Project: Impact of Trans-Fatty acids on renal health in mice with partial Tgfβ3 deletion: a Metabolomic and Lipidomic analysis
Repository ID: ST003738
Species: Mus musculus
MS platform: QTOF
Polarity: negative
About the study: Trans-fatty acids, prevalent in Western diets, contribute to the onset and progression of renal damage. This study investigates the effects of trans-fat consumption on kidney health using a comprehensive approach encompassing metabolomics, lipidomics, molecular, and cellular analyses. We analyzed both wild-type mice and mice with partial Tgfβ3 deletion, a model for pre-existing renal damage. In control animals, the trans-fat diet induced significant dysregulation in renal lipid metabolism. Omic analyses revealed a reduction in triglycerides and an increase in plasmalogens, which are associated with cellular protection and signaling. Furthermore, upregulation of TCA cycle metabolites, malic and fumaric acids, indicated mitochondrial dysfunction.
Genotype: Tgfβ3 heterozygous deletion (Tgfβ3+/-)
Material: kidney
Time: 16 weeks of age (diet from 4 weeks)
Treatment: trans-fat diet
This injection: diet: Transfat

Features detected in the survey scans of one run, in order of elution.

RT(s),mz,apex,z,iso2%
1164,1111.175,1.7e3,-,-
1164,449.971,1.4e3,-,-
1164,329.029,1.4e3,-,-
1165,1102.142,1.7e3,1,73
1165,1117.140,1.3e3,-,-
1165,756.075,1.1e3,-,-
1165,598.007,1.0e3,-,-
1166,670.029,1.5e3,-,-
1166,430.008,1.0e3,-,-
1167,521.991,1.9e3,-,-
1167,94.995,9.6e2,-,-
1168,1094.929,3.3e3,-,-
1168,607.039,1.8e3,-,-
1168,523.989,1.1e3,-,-
1170,258.916,1.3e3,-,-
1171,328.956,3.4e3,-,-
1171,1114.147,1.9e3,-,-
1171,311.962,1.0e3,-,-
1172,1127.167,1.6e3,-,-
1172,534.019,1.3e3,-,-
1172,225.916,1.2e3,-,-
1172,233.861,1.1e3,-,-
1173,375.951,3.8e3,-,-
1173,355.029,3.5e3,-,-
1173,871.690,1.0e3,-,-
1173,892.087,1.0e3,-,-
1174,385.981,3.7e3,-,-
1174,94.981,9.6e2,-,-
1175,254.936,3.7e3,-,-
1176,1116.140,2.0e3,-,-
1177,340.984,1.2e3,-,-
1177,376.950,1.2e3,-,-
1177,597.009,9.8e2,-,-
1179,794.432,2.9e3,1,69
1180,804.460,3.7e3,1,40
1180,814.489,2.0e3,1,-
1180,790.481,1.0e3,-,-
1180,356.029,9.4e2,-,-
1181,236.950,1.2e3,-,-
1181,799.669,1.2e3,-,-
1182,929.684,1.5e3,-,-
1183,1030.933,1.1e3,-,-
1184,990.638,1.1e3,-,-
1185,177.957,1.2e3,-,-
1185,160.976,9.9e2,-,-
1187,849.663,1.2e3,1,-
1188,776.570,1.4e3,1,-
1189,928.681,4.0e3,-,-
1189,648.630,1.8e3,1,-
1189,762.622,1.3e3,-,-
1190,711.625,3.6e3,1,-
1190,684.606,3.2e3,1,45
1190,1004.614,1.8e3,1,48
1190,773.496,1.2e3,-,-
1190,836.558,1.1e3,-,-
1190,791.558,1.1e3,-,-
1191,293.987,2.3e3,-,-
1191,775.494,1.1e3,-,-
1192,1027.602,1.0e3,-,-
1192,779.570,1.0e3,-,-
1193,995.664,2.7e3,1,-
1193,1125.170,2.4e3,-,-
1194,682.056,1.3e3,-,-
1195,1128.166,1.3e3,-,-
1195,878.088,1.1e3,-,-
1198,339.988,1.9e3,-,-
1199,1171.212,1.0e3,1,-
1200,181.926,1.6e3,-,-
1201,386.982,1.2e3,-,-
1201,121.030,1.0e3,-,-
1202,301.932,1.7e3,-,-
1202,460.001,1.5e3,-,-
1203,596.008,1.6e3,-,-
1204,92.903,1.1e3,-,-
1205,1174.165,1.5e3,1,-
1206,356.030,9.4e2,-,-
1207,952.107,9.4e2,-,-
1209,918.670,2.9e3,1,31
1210,1199.189,1.9e3,-,-
1210,376.950,1.2e3,-,-
1211,201.895,1.1e3,-,-
1211,123.878,1.1e3,-,-
1212,1187.188,1.1e3,-,-
1213,448.975,1.2e3,-,-
1213,697.654,9.5e2,-,-
1215,299.935,3.3e3,-,-
1215,180.916,1.4e3,-,-
1216,744.048,1.2e3,-,-
1216,814.101,1.2e3,-,-
1216,330.896,9.9e2,-,-
1216,494.876,9.7e2,-,-
1217,793.655,1.0e3,-,-
1219,386.983,9.7e2,-,-
1220,371.004,1.0e3,-,-
1222,213.916,1.0e3,-,-
1224,666.065,1.2e3,-,-
1224,740.082,1.1e3,-,-
1224,362.942,9.5e2,-,-
1225,606.039,3.3e3,-,-
1225,330.953,1.4e3,-,-
1225,329.958,1.2e3,-,-
1225,740.679,1.0e3,-,-
1228,522.990,1.1e3,-,-
1229,236.951,1.5e3,-,-
1229,160.976,1.4e3,-,-
1229,336.875,1.1e3,-,-
1229,520.910,9.9e2,-,-
1230,166.866,1.4e3,-,-
1231,1185.194,1.4e3,1,-
1231,324.887,1.1e3,-,-
1232,184.919,1.0e3,-,-
1232,270.974,1.0e3,-,-
1232,730.051,9.4e2,-,-
1233,505.803,9.8e2,-,-
1235,1162.175,9.5e2,-,-
1236,1177.160,1.5e3,-,-
1236,1184.193,1.4e3,-,-
1236,888.119,9.9e2,-,-
1238,143.938,1.2e3,-,-
1238,96.939,1.2e3,-,-
1238,325.905,1.0e3,-,-
1239,1176.161,1.8e3,-,-
1239,202.932,1.3e3,-,-
1239,1170.212,1.0e3,-,-
1239,1202.184,1.0e3,-,-
1240,426.891,1.0e3,-,-
1242,146.923,2.4e3,-,-
1243,306.914,9.8e2,-,-
1244,374.955,2.2e3,-,-
1244,1191.160,1.2e3,-,-
1244,151.893,1.1e3,-,-
1245,313.078,9.9e2,-,-
1246,151.894,1.1e3,-,-
1246,128.997,9.4e2,-,-
1247,1190.160,1.7e3,-,-
1247,1201.186,1.4e3,-,-
1247,178.950,1.2e3,-,-
1247,255.941,1.1e3,-,-
1247,144.923,1.0e3,-,-
1248,672.026,1.1e3,-,-
1248,476.830,9.6e2,-,-
1248,745.046,9.6e2,-,-
1249,1166.133,9.6e2,-,-
1250,1189.164,1.3e3,-,-
1250,900.949,9.7e2,-,-
1251,147.964,2.5e3,-,-
1251,1198.188,1.9e3,-,-
1251,143.938,9.6e2,-,-
1252,1200.187,1.9e3,-,-
1252,188.947,1.4e3,-,-
1252,306.911,1.1e3,-,-
1252,1192.157,1.1e3,-,-
1253,494.877,1.1e3,-,-
1254,370.003,2.4e3,1,-
1254,1178.155,1.1e3,-,-
1254,722.667,1.1e3,-,-
1255,1188.168,1.6e3,-,-
1256,328.981,1.4e3,-,-
1256,128.932,1.2e3,-,-
1256,92.903,1.2e3,-,-
1256,257.921,9.8e2,-,-
1257,202.935,1.5e3,-,-
1258,115.991,1.1e3,-,-
1258,480.881,9.9e2,-,-
1259,236.951,1.5e3,-,-
1261,239.904,1.0e3,-,-
1262,97.946,1.1e3,-,-
1262,336.859,1.1e3,-,-
1262,474.843,1.1e3,-,-
1262,353.858,9.6e2,-,-
1263,363.928,1.1e3,-,-
1263,196.920,1.0e3,-,-
1263,306.860,9.9e2,-,-
1264,178.991,1.1e3,-,-
1264,489.827,1.0e3,-,-
1265,202.938,1.3e3,-,-
1267,356.030,9.5e2,-,-
1268,236.946,1.3e3,-,-
1268,224.966,1.1e3,-,-
1268,139.891,1.0e3,-,-
1270,248.884,1.0e3,-,-
1271,258.917,1.8e3,-,-
1272,1274.206,1.4e3,-,-
1272,340.204,9.9e2,-,-
1273,204.955,1.3e3,-,-
1273,325.905,1.0e3,-,-
1274,1260.209,1.2e3,1,-
1274,250.982,1.1e3,-,-
1274,804.069,1.0e3,-,-
1274,830.093,9.5e2,-,-
1274,207.920,9.4e2,-,-
1275,256.935,1.6e3,-,-
1275,166.923,1.0e3,-,-
1276,202.935,1.3e3,-,-
1276,336.871,1.1e3,-,-
1277,191.951,2.8e3,-,-
1277,1252.174,9.9e2,-,-
1277,814.099,9.5e2,-,-
1277,270.975,9.5e2,-,-
1278,1245.229,1.1e3,1,-
